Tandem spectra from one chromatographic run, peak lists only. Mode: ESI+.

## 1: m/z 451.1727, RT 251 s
81.0712(246); 90.0626(220); 97.0661(330); 115.0767(247); 123.0821(314); 123.1178(319); 140.0691(535); 157.0871(266); 165.1420(253); 202.1097(403); 371.2224(291); 373.2606(352); 423.2183(390); 451.1724(10000)

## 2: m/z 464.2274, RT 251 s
81.0712(858); 83.0503(745); 90.9477(534); 99.0450(646); 102.0926(673); 107.0866(938); 119.0858(10000); 120.0901(616); 121.1031(465); 123.0816(1077); 123.1184(1957); 129.0557(645); 133.0646(4456); 135.0821(2063); 136.0848(738); 141.0176(2451); 151.0754(4187); 156.1397(933); 167.0721(3086); 178.1221(3066); 234.8712(555); 263.1291(2788); 296.1457(4053); 418.2636(3325)

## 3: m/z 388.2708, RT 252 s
81.0708(2461); 95.0866(1521); 97.0662(8892); 99.0453(6865); 102.0928(6523); 111.0817(1504); 113.0607(3269); 123.1183(7095); 137.0983(1971); 202.1100(2944); 266.2538(1777); 343.2011(2238); 371.2357(10000)

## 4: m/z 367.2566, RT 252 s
90.9779(177); 123.1181(308); 133.0657(155); 140.0683(1320); 142.0490(795); 143.0949(134); 165.0914(131); 174.9930(166); 199.1528(139); 202.1090(184); 226.2214(198); 238.8105(167); 291.9354(141); 299.1269(243); 309.2533(261); 367.2552(10000)

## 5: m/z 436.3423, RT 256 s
81.0712(428); 99.0454(479); 113.0610(475); 123.1173(470); 149.0234(10000); 150.0283(620); 167.0361(2192); 277.9272(413); 414.7090(474)

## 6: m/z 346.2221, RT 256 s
102.0929(217); 113.0613(309); 123.1184(410); 226.1844(211); 226.2163(6387); 227.2198(2081); 228.2260(211); 240.2319(2981); 241.2120(295); 241.2354(5688); 242.2046(259); 242.2384(10000); 243.2412(1183)

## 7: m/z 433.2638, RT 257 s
123.1184(754); 126.0526(2017); 145.0512(232); 202.1091(517); 240.2319(1666); 262.2135(2308); 263.2212(508); 299.1254(257); 307.2717(2676); 308.2800(616); 365.2773(10000); 366.2805(2695); 399.2438(253); 433.2632(638)

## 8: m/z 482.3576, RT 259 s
126.0527(2246); 140.0681(4167); 240.2328(1214); 262.2140(1851); 263.2195(292); 307.2711(2450); 308.2791(595); 365.2771(10000); 366.2809(2869)

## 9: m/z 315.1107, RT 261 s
81.0710(450); 89.9174(307); 95.0869(410); 102.0927(1311); 105.0351(1405); 107.0499(351); 123.1184(1732); 149.0598(6187); 153.0952(306); 161.0258(388); 202.1085(806); 212.2041(479); 287.9089(318); 315.1090(10000)

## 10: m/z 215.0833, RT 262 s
80.9491(452); 91.0555(506); 95.0506(2209); 95.0867(247); 157.0280(709); 159.0205(10000); 160.0260(547); 173.0627(674); 182.0662(900)

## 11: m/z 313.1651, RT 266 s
81.0710(768); 83.0865(351); 90.9786(234); 91.0554(425); 95.0866(266); 105.0346(287); 109.1026(1262); 111.0814(288); 123.1184(992); 125.0974(800); 126.9544(212); 133.0656(295); 137.0970(242); 139.0770(800); 149.0616(4089); 149.1345(884); 151.1501(1144); 159.0207(3162); 160.0259(376); 167.1447(277); 169.0867(251); 189.1157(228); 195.1378(10000); 196.1416(1731); 202.1094(822); 207.9391(238); 215.0834(2152); 216.0881(682); 269.0344(247); 289.2932(221)

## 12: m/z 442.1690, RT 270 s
81.0711(624); 84.0456(433); 85.0697(275); 102.0926(709); 107.0865(333); 123.0431(530); 123.1170(2423); 133.0663(414); 156.1018(2300); 209.1186(391); 241.0316(8589); 254.0720(346); 255.0505(630); 273.0580(10000); 274.0653(1216); 340.3249(344); 363.1430(811); 395.1679(3274); 396.1743(510); 442.1678(5713)

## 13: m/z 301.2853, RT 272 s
81.0709(320); 95.0868(228); 102.0923(202); 123.1185(1015); 124.1130(289); 143.0951(303); 202.1105(839); 240.2319(10000); 241.2355(2410); 243.1509(230); 261.1885(340); 296.0943(251); 301.2897(1378)

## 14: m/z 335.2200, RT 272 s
80.0120(215); 81.0712(295); 96.9832(196); 102.0927(238); 104.0950(192); 109.1026(250); 123.1183(821); 149.0722(746); 171.9779(208); 202.1089(360); 213.1176(214); 277.1822(1234); 301.1818(260); 335.2191(10000)

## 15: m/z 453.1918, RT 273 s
81.0711(724); 95.0868(430); 123.1171(4839); 124.1216(506); 138.9393(499); 140.0695(818); 232.0620(459); 405.1631(487); 405.2246(439); 413.2648(4673); 453.1875(10000)

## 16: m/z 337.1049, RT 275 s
81.0715(505); 95.0868(721); 123.0436(441); 123.1182(2098); 149.0728(2131); 202.1105(540); 249.9479(430); 296.1553(1005); 337.1042(10000)

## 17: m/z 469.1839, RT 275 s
89.0610(293); 123.1181(733); 133.0649(9956); 134.0699(1126); 151.0768(342); 169.0490(356); 171.1380(5464); 297.1386(273); 319.1152(3330); 320.0889(205); 320.1241(874); 469.1828(10000)

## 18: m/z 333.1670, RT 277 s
81.0710(9109); 121.1025(6373); 123.1174(6965); 133.0660(10000); 149.0614(7525); 156.0818(6295); 268.1736(6506); 287.1707(6006)

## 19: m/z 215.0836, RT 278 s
80.9490(1154); 81.0711(739); 84.9612(897); 90.9778(919); 95.0503(2529); 95.0867(1172); 123.0814(797); 130.0334(720); 157.0261(5630); 159.0204(10000); 173.0620(1378); 173.0835(853); 187.8315(729)

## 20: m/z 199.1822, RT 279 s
75.1007(478); 81.0709(608); 83.0869(1195); 88.9698(1724); 90.9487(375); 93.0710(555); 95.0503(490); 95.0868(1290); 97.1023(334); 100.0762(4412); 107.0864(880); 107.9518(406); 109.1021(860); 111.1181(334); 114.0562(1052); 114.9729(1591); 121.1023(496); 125.0029(1862); 125.9612(1803); 128.9509(10000); 131.9752(356); 135.1180(451); 135.9454(3577); 139.0760(441); 140.0484(1293); 146.9613(9995); 153.9559(3479); 155.0715(321); 155.9763(969); 156.9835(379); 158.0047(547); 158.9614(4502); 176.0149(385); 176.9716(2546); 177.9580(595); 199.1806(6543)

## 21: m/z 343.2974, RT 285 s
81.0711(273); 83.0869(246); 95.0870(547); 105.0345(200); 109.1024(226); 123.1181(260); 163.0779(507); 175.0988(483); 226.2191(490); 240.2320(10000); 241.2392(2100)

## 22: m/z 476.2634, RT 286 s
83.0502(226); 119.0873(275); 125.0974(243); 129.0564(523); 133.0668(10000); 134.0701(1010); 135.0806(1108); 151.0770(281); 279.1274(711); 297.1335(2253); 298.1397(203)

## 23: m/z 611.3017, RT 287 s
89.0608(574); 123.1180(558); 161.8747(415); 211.0966(865); 213.1145(641); 423.2069(2354); 437.2183(755); 497.7126(438); 579.0299(436); 611.3006(10000)

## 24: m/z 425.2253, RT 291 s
83.0867(220); 84.0454(443); 89.0608(231); 90.9777(451); 97.0294(428); 97.0666(252); 107.0870(501); 109.0291(285); 109.0656(358); 110.0979(328); 119.0864(352); 123.1182(538); 125.0974(466); 127.0399(449); 133.0648(7124); 138.0913(10000); 139.0955(839); 140.0680(1952); 156.1037(1105); 215.0138(322); 256.1181(274); 322.3148(287); 397.2003(258); 412.5018(275)

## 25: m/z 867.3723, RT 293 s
437.1928(1986); 438.1959(538); 453.1665(10000); 454.1699(2979); 455.1671(599)

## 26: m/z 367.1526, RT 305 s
88.0767(83); 123.1182(108); 142.9394(74); 166.9749(2915); 167.9805(109); 245.1486(508); 321.2397(316); 322.2487(116); 327.1981(103); 367.1523(10000)

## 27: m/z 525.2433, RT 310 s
81.0708(909); 83.0866(659); 83.9204(553); 89.0561(577); 89.0611(3413); 102.0927(2347); 109.1028(881); 119.0872(1394); 123.0820(788); 123.1187(3384); 133.0871(1272); 140.0693(1051); 141.0160(5249); 142.0658(617); 191.1066(1166); 238.1085(2732); 263.1248(5903); 264.1310(699); 310.1260(10000); 311.1354(2568); 371.9339(624); 402.3245(635); 462.2234(762); 478.2440(1816); 479.2560(835)

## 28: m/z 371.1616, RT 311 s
79.0554(98); 81.0712(511); 83.0867(204); 84.0818(100); 85.0659(152); 89.0610(97); 90.9785(89); 93.0711(145); 95.0816(119); 95.0870(504); 97.1025(149); 101.0609(177); 107.0865(102); 109.1029(570); 121.1024(198); 123.1183(419); 124.0888(106); 125.0972(130); 133.0870(99); 135.0818(138); 149.1354(119); 268.2374(204); 268.2633(4148); 269.2666(923); 282.8119(117); 329.2136(183); 371.1623(10000)

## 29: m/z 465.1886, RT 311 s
89.0613(323); 119.0866(438); 122.9678(333); 133.0650(2228); 149.0974(413); 151.1130(334); 198.1323(310); 204.9545(312); 315.1051(1616); 368.3824(315); 452.7295(395); 465.1877(10000)

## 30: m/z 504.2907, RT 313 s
83.0501(668); 85.1024(1059); 89.0609(1033); 95.0865(779); 97.1024(541); 99.0452(854); 107.0867(1080); 119.0794(508); 119.0869(2854); 121.1027(601); 123.0812(491); 123.1187(2568); 125.0975(1968); 127.1128(731); 133.0871(775); 140.0695(577); 152.1975(531); 174.1299(2128); 217.0694(598); 254.9812(1191); 268.9955(708); 288.9852(622); 383.1064(2642); 384.1038(761); 397.1196(3276); 398.1206(641); 417.1441(1005); 435.1576(2126); 436.1625(773); 440.1559(10000); 441.1604(4036); 442.1641(2487); 458.1654(4912); 459.1749(742); 460.1656(4009); 481.1692(598)

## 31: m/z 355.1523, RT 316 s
81.0712(206); 83.0869(198); 89.0608(90); 95.0869(269); 97.1026(192); 101.0974(78); 109.1028(293); 121.1025(97); 123.1184(190); 142.9385(3633); 151.1493(76); 199.0758(374); 213.1456(253); 308.9000(398); 309.9048(101); 315.1904(475); 355.1521(10000)

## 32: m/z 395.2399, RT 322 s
89.0610(373); 95.0866(163); 107.0711(91); 107.0869(115); 109.1022(172); 119.0871(966); 123.1181(96); 133.0659(121); 133.0876(322); 195.1399(97); 256.1566(120); 303.2289(1190); 304.2383(281); 349.1952(269); 349.2346(4075); 350.2370(956); 353.1819(84); 355.1911(120); 379.3129(676); 395.2400(10000)

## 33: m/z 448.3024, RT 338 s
85.1024(342); 89.0604(724); 97.1020(289); 98.9855(414); 133.0650(629); 133.0875(473); 145.0647(3408); 145.0875(295); 146.0700(465); 147.0821(345); 201.1008(388); 201.1273(10000); 202.1337(1631); 203.1462(482); 217.0883(314); 255.1421(426); 257.1895(1794); 258.1967(464); 273.1485(2042); 274.1562(429); 283.1320(1034); 301.1431(2158); 302.1464(585); 319.1537(5879); 320.1572(1597); 329.2115(1250); 330.2198(393); 357.2122(524); 375.2163(6592); 376.2196(1971); 389.3060(300); 431.2861(289)

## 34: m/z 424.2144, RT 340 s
89.0602(428); 109.1015(294); 133.0860(222); 189.0055(220); 243.0679(248); 257.0830(217); 322.3101(334); 333.1508(743); 335.1665(3362); 336.1691(844); 337.1820(10000); 338.1853(2478); 339.1852(497); 353.1769(925); 355.1926(9761); 356.1956(2710); 357.1982(337); 365.1951(201); 378.2089(501); 385.1782(571)

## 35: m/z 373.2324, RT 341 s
81.0709(517); 83.0867(510); 85.1025(235); 90.9772(6406); 95.0868(831); 97.1025(304); 107.0867(284); 109.1026(573); 123.1184(623); 173.1339(202); 269.2690(222); 327.1918(504); 327.2267(10000); 328.2301(2815); 329.2482(850)

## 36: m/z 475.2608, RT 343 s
85.1024(317); 89.0601(1311); 95.0869(312); 131.0354(406); 133.0663(403); 133.0876(802); 175.0183(363); 177.1147(382); 195.1248(301); 197.1561(351); 213.0341(380); 261.1524(346); 271.0568(453); 289.0319(452); 289.0620(8828); 290.0657(1484); 307.0729(2385); 308.0807(433); 313.2732(642); 331.1982(335); 345.1246(6758); 346.1281(1779); 363.1345(4583); 364.1452(949); 377.3342(445); 378.3364(293); 401.1873(4268); 402.1901(1256); 419.1448(479); 419.1976(10000); 420.2013(2971); 421.2127(310); 431.1633(426); 441.3278(333); 449.1727(412); 475.2585(1625)

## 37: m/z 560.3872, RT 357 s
85.0772(316); 110.0729(267); 112.0883(335); 197.0396(626); 254.2884(638); 291.0778(2478); 292.0846(253); 347.1398(5522); 348.1508(1566); 403.2028(10000); 404.2065(3467); 405.2107(467); 459.2655(5620); 460.2675(1704); 461.2824(651); 515.3276(5757); 516.3320(3201); 517.3489(804)

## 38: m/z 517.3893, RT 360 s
85.0771(591); 85.9064(273); 87.0929(344); 89.0607(461); 95.0866(377); 100.9868(283); 109.1024(417); 123.1182(451); 151.0984(551); 172.7995(331); 347.3205(1779); 352.7992(341); 365.8521(358); 392.3732(10000); 393.3770(3242); 394.3842(587); 436.4060(506); 511.1659(345)

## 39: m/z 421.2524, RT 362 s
89.0611(408); 116.9731(272); 158.9970(299); 171.1400(318); 173.0131(374); 174.9902(714); 177.0054(533); 189.0059(1050); 191.0235(309); 199.0297(333); 203.0214(558); 335.1728(1716); 336.1765(526); 337.1821(1998); 338.1883(497); 339.1974(1295); 340.2045(233); 341.2052(501); 353.1848(541); 355.1927(2451); 356.2037(650); 357.2085(10000); 358.2114(2883); 359.2094(1353); 375.1752(248); 375.2185(5581); 376.2223(1539); 377.2205(968); 393.2369(332); 395.2295(493)

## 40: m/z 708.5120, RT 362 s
81.0713(203); 85.0772(372); 95.0866(344); 327.0786(764); 383.1402(2200); 384.1437(746); 411.3537(486); 439.2033(5229); 440.2065(1896); 495.1989(365); 495.2656(10000); 496.2690(3508); 497.2834(498); 551.3272(5132); 552.3316(2781); 553.3428(260); 607.3918(4829); 608.3959(2778); 609.4104(447); 663.4531(4434); 664.4573(2456); 665.4741(472); 708.5066(419)

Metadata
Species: Homo sapiens
Instrument: Q Exactive
Preparation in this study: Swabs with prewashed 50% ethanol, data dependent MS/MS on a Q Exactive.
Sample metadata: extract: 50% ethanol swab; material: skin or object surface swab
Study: MS Group 4 Person 4.1 through 4.4
Accession: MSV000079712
